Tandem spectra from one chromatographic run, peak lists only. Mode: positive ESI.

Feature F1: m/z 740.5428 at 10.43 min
- 100.111: 3.4
- 282.266: 17.3
- 364.364: 10.9
- 381.378: 11.2
- 381.395: 6.7
- 412.357: 4.7
- 645.626: 100.0
- 645.671: 8.7
- 662.601: 8.9
- 663.632: 19.1
- 663.669: 8.9
- 680.577: 32.9
- 681.613: 25.4
- 681.644: 82.2
- 687.599: 9.0
- 705.536: 3.0

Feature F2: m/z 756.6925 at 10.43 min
- 72.081: 12.9
- 147.115: 18.4
- 184.070: 44.7
- 381.373: 54.4
- 393.361: 20.1
- 411.342: 20.5
- 411.379: 41.1
- 667.604: 26.2
- 693.609: 100.0
- 721.613: 40.8
- 739.596: 55.1
- 740.545: 55.1

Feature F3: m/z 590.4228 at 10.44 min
- 89.064: 8.6
- 111.042: 14.4
- 129.056: 16.4
- 133.084: 10.5
- 155.078: 3.4
- 173.081: 23.9
- 291.236: 27.9
- 373.176: 8.8
- 373.198: 10.5
- 501.226: 8.1
- 548.469: 12.8
- 573.282: 86.6
- 573.318: 13.0
- 573.391: 100.0
- 590.427: 57.4

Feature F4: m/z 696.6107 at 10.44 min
- 264.267: 7.0
- 265.251: 3.1
- 282.286: 12.0
- 300.280: 4.6
- 351.322: 9.1
- 351.343: 3.5
- 507.484: 3.4
- 637.614: 6.6
- 660.589: 27.5
- 678.589: 100.0
- 696.605: 29.2

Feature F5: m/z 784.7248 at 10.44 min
- 100.113: 7.1
- 355.308: 4.1
- 384.323: 16.8
- 386.342: 24.1
- 401.356: 13.7
- 403.367: 16.4
- 667.611: 100.0
- 668.626: 5.4
- 685.603: 18.1
- 685.625: 35.2
- 784.717: 37.8

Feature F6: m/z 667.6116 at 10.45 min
- 105.069: 14.3
- 131.085: 5.6
- 355.300: 9.0
- 367.296: 3.7
- 382.379: 3.1
- 383.400: 3.0
- 384.323: 53.5
- 386.339: 100.0
- 401.350: 25.9
- 403.366: 23.5
- 475.319: 5.2
- 476.310: 5.6
- 532.383: 5.5
- 587.435: 4.5
- 588.444: 5.6
- 649.639: 26.3
- 667.607: 89.8

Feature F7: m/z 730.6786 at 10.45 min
- 384.324: 23.1
- 386.341: 33.1
- 401.351: 17.7
- 403.367: 15.2
- 667.608: 100.0
- 668.615: 3.1
- 685.621: 41.2
- 707.602: 32.1
- 730.673: 14.4

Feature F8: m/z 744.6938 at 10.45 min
- 384.325: 19.0
- 386.341: 34.8
- 401.352: 17.9
- 403.368: 17.5
- 667.611: 100.0
- 685.621: 37.1
- 744.693: 17.4

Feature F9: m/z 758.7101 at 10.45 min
- 74.098: 28.8
- 105.071: 2.2
- 355.300: 4.0
- 384.327: 28.2
- 386.343: 39.1
- 395.365: 3.1
- 401.335: 2.6
- 401.352: 10.3
- 403.374: 15.8
- 403.388: 2.1
- 411.371: 6.4
- 412.365: 1.6
- 663.566: 3.4
- 667.609: 49.7
- 685.630: 20.3
- 758.706: 100.0

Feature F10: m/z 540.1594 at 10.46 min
- 73.049: 8.3
- 147.067: 31.7
- 148.068: 7.5
- 149.062: 18.7
- 207.031: 10.0
- 221.083: 6.5
- 223.082: 7.0
- 225.061: 8.4
- 248.988: 6.2
- 265.019: 13.1
- 267.010: 7.1
- 281.052: 42.0
- 282.054: 21.0
- 283.048: 100.0
- 284.050: 34.3
- 285.049: 54.7
- 326.967: 18.4
- 328.958: 11.5
- 329.962: 7.9
- 330.963: 13.7
- 343.017: 5.5
- 345.017: 7.7
- 417.041: 8.9
- 418.036: 5.7
- 419.031: 29.1
- 507.102: 38.4
- 523.134: 26.3
- 540.162: 21.7

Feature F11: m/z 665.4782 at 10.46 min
- 100.113: 6.4
- 364.360: 8.2
- 366.373: 7.6
- 381.384: 22.6
- 383.399: 25.2
- 418.249: 4.0
- 474.313: 17.9
- 530.375: 9.1
- 586.436: 27.5
- 647.641: 100.0

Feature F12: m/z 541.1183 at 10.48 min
- 73.049: 4.0
- 147.068: 11.4
- 148.069: 1.8
- 149.063: 3.4
- 150.063: 2.3
- 207.035: 3.2
- 221.086: 3.0
- 223.080: 2.1
- 248.988: 4.9
- 265.021: 13.0
- 267.004: 2.0
- 281.053: 24.6
- 282.052: 3.4
- 283.050: 10.5
- 284.052: 12.0
- 285.048: 7.6
- 286.050: 4.6
- 299.059: 2.0
- 326.966: 10.1
- 329.967: 2.2
- 345.015: 1.8
- 346.020: 1.9
- 418.038: 3.3
- 419.042: 2.7
- 420.034: 3.9
- 508.097: 5.1
- 524.129: 4.3
- 541.120: 100.0

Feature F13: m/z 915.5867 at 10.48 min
- 381.390: 16.9
- 383.387: 10.1
- 383.403: 13.5
- 474.323: 3.8
- 530.356: 6.0
- 530.375: 14.9
- 530.433: 6.1
- 586.438: 100.0
- 647.639: 18.1
- 647.678: 5.0
- 722.308: 3.5
- 724.604: 68.7
- 724.650: 10.5

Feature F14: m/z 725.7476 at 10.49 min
- 100.113: 3.2
- 381.385: 7.1
- 382.383: 8.6
- 383.400: 8.6
- 384.401: 8.8
- 647.635: 5.5
- 648.644: 100.0
- 665.654: 6.4
- 666.655: 63.2
- 708.535: 4.4

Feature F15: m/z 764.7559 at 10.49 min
- 100.112: 3.5
- 364.358: 3.4
- 381.384: 16.9
- 383.398: 16.2
- 587.437: 3.1
- 647.642: 100.0
- 648.634: 6.3
- 665.649: 89.7
- 707.610: 9.9
- 747.495: 4.8

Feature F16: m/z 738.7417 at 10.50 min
- 74.099: 6.1
- 100.113: 5.6
- 364.359: 6.9
- 366.370: 6.6
- 366.388: 3.3
- 381.384: 30.1
- 383.400: 31.1
- 647.640: 100.0
- 665.652: 66.8
- 720.632: 3.1
- 738.741: 7.4

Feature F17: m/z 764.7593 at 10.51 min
- 100.114: 4.2
- 252.242: 5.1
- 276.268: 8.6
- 364.356: 9.3
- 381.387: 22.1
- 383.398: 18.4
- 546.490: 3.0
- 647.598: 12.5
- 647.646: 100.0
- 648.631: 5.0
- 648.657: 3.3
- 665.649: 83.2
- 726.599: 7.9
- 747.566: 5.3

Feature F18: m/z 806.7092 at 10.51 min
- 80.053: 5.3
- 122.097: 100.0
- 135.077: 4.6
- 381.361: 5.8
- 381.369: 32.9
- 383.394: 17.5
- 384.329: 19.4
- 401.346: 4.0
- 403.369: 4.0
- 507.352: 6.7
- 647.647: 10.1
- 667.613: 26.9
- 667.633: 10.2
- 685.610: 15.6
- 709.558: 5.3
- 727.580: 5.3
- 738.613: 24.2
- 739.577: 5.4
- 748.509: 8.1
- 748.544: 8.1
- 789.566: 26.4
- 806.700: 49.2

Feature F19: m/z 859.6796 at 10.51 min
- 195.038: 20.6
- 241.215: 3.8
- 381.386: 7.2
- 383.404: 5.9
- 629.638: 5.5
- 647.638: 100.0
- 647.691: 3.4
- 665.652: 87.8
- 859.672: 26.3

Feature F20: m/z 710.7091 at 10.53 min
- 364.355: 3.1
- 366.372: 5.1
- 381.381: 12.8
- 383.398: 15.6
- 647.642: 100.0
- 665.651: 70.2

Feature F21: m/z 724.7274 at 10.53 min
- 100.113: 3.0
- 364.359: 5.4
- 366.370: 3.1
- 381.385: 15.4
- 383.399: 17.1
- 647.643: 100.0
- 665.651: 64.0

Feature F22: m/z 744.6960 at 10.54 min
- 311.259: 6.1
- 384.327: 21.3
- 386.342: 32.8
- 401.352: 16.2
- 403.368: 17.0
- 547.468: 5.6
- 667.611: 100.0
- 685.622: 38.7
- 744.697: 18.1

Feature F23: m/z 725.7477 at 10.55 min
- 100.113: 3.2
- 367.380: 4.5
- 381.382: 12.0
- 382.388: 6.5
- 383.398: 6.1
- 384.400: 9.2
- 546.491: 3.1
- 645.617: 5.1
- 647.636: 16.1
- 648.643: 100.0
- 665.645: 7.2
- 666.654: 63.8
- 680.612: 3.0
- 681.648: 4.4
- 708.561: 5.9

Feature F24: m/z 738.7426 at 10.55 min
- 74.098: 11.1
- 100.111: 5.2
- 353.347: 7.8
- 366.377: 6.0
- 367.373: 6.0
- 381.382: 19.2
- 382.371: 4.1
- 382.394: 6.1
- 383.392: 31.5
- 384.398: 24.4
- 409.357: 6.3
- 549.495: 9.7
- 647.625: 51.3
- 647.652: 68.3
- 648.644: 23.7
- 648.670: 18.5
- 665.653: 100.0
- 720.544: 11.1
- 725.582: 16.8
- 725.601: 76.4
- 725.659: 4.2
- 738.748: 19.7

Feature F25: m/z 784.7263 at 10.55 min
- 100.113: 9.3
- 384.328: 4.8
- 386.344: 18.7
- 401.354: 12.3
- 403.372: 17.7
- 604.533: 3.6
- 667.608: 100.0
- 685.620: 21.8
- 685.659: 11.5
- 749.616: 5.4
- 784.736: 22.6

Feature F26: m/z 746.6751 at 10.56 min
- 355.300: 5.0
- 384.323: 29.1
- 386.343: 4.7
- 401.353: 30.3
- 665.597: 100.0
- 666.607: 5.3
- 668.630: 5.5
- 669.607: 20.1
- 683.607: 19.4
- 687.630: 7.1
- 693.623: 5.3
- 701.615: 45.9
- 701.663: 3.2
- 711.605: 3.9
- 723.603: 55.2

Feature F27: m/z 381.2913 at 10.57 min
- 94.066: 66.0
- 136.112: 17.2
- 213.106: 48.5
- 255.148: 100.0
- 297.193: 47.5
- 339.240: 71.4

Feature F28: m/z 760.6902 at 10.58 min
- 355.301: 7.9
- 384.326: 42.6
- 401.349: 28.3
- 665.594: 100.0
- 683.602: 18.7
- 701.615: 52.5
- 760.691: 12.5

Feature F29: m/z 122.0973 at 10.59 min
- 41.043: 2.6
- 42.039: 1.2
- 50.020: 1.5
- 51.025: 2.9
- 53.042: 6.3
- 65.041: 2.6
- 66.035: 1.3
- 66.051: 3.6
- 67.046: 1.4
- 77.040: 27.3
- 78.035: 3.1
- 79.056: 39.7
- 80.052: 4.9
- 81.071: 5.3
- 92.050: 3.0
- 94.066: 2.6
- 105.058: 1.2
- 106.066: 27.7
- 107.073: 19.6
- 120.082: 11.8
- 122.097: 100.0

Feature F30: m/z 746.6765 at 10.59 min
- 355.296: 6.1
- 384.326: 36.3
- 401.351: 31.6
- 665.596: 100.0
- 666.596: 3.8
- 669.627: 8.3
- 683.609: 16.3
- 687.640: 6.5
- 693.616: 3.7
- 701.615: 47.1
- 746.672: 10.2

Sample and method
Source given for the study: unidentified soil organisms
Acquired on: TripleTOF 5600
Material: soil
Method: positive mode, TripleTOF 5600
Study: Nitrogen deposition soil samples
